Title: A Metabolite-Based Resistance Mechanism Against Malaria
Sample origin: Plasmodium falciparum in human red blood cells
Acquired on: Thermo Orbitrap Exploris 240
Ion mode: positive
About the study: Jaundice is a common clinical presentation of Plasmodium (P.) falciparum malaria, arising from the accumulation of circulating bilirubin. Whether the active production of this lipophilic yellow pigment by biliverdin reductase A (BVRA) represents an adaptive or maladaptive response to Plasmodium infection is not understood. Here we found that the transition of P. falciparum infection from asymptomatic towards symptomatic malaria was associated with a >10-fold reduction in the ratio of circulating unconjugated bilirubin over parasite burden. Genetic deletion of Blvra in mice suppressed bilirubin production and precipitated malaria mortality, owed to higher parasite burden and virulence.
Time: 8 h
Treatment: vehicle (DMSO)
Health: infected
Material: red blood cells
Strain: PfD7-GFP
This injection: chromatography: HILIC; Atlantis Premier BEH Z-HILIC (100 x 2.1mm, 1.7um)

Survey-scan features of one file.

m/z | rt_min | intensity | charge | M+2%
838.440 | 14.96 | 1.8e5 | - | -
850.448 | 14.96 | 1.7e5 | - | -
755.201 | 14.96 | 1.6e5 | - | -
800.264 | 14.96 | 1.5e5 | - | -
839.777 | 14.96 | 1.3e5 | - | -
760.450 | 14.96 | 1.1e5 | - | -
835.829 | 14.96 | 9.2e4 | - | -
888.644 | 14.96 | 7.5e4 | - | -
892.293 | 14.97 | 3.0e5 | - | -
723.288 | 14.97 | 1.6e5 | - | -
721.048 | 14.97 | 1.3e5 | - | -
896.348 | 14.99 | 1.6e5 | - | -
755.049 | 14.99 | 1.5e5 | - | -
893.760 | 14.99 | 1.3e5 | - | -
894.349 | 14.99 | 1.1e5 | - | -
886.409 | 14.99 | 9.9e4 | - | -
846.608 | 14.99 | 9.0e4 | 3 | -
836.995 | 14.99 | 8.9e4 | - | -
795.578 | 15.00 | 2.0e5 | 1 | -
395.123 | 15.00 | 1.7e5 | - | -
896.760 | 15.00 | 1.6e5 | - | -
795.422 | 15.00 | 1.4e5 | - | -
837.276 | 15.00 | 1.4e5 | - | -
758.551 | 15.00 | 1.3e5 | - | -
758.501 | 15.00 | 1.3e5 | - | -
714.809 | 15.00 | 1.1e5 | - | -
755.000 | 15.00 | 1.1e5 | - | -
894.584 | 15.00 | 9.9e4 | - | -
756.700 | 15.00 | 9.3e4 | - | -
847.941 | 15.00 | 9.3e4 | - | -
389.132 | 15.00 | 8.3e4 | - | -
848.053 | 15.00 | 7.4e4 | - | -
794.894 | 15.02 | 2.6e5 | - | -
841.890 | 15.02 | 2.1e5 | - | -
885.349 | 15.02 | 1.3e5 | - | -
794.525 | 15.02 | 1.3e5 | - | -
846.389 | 15.02 | 1.1e5 | - | -
352.245 | 15.02 | 7.5e4 | - | -
796.052 | 15.03 | 1.9e5 | - | -
723.383 | 15.03 | 1.7e5 | - | -
